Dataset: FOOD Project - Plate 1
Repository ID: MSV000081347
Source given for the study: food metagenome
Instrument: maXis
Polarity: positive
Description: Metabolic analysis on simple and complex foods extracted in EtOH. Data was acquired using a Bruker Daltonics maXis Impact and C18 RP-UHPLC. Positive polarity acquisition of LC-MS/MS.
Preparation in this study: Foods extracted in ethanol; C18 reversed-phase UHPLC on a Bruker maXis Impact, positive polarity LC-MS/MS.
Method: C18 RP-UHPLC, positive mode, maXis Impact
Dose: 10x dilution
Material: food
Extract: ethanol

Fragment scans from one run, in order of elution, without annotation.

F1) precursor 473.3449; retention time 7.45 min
473.253 23
473.345 999

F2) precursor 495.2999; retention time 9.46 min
184.888 88
495.300 999

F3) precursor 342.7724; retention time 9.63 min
88.076 127
89.081 55
340.358 999

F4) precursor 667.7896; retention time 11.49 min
226.949 153
552.338 78
667.793 999

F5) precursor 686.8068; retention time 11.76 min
117.089 70
176.069 68
186.125 59
216.921 124
226.952 90
563.366 68
621.416 60
686.805 999

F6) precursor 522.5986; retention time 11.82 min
381.329 58
522.597 999
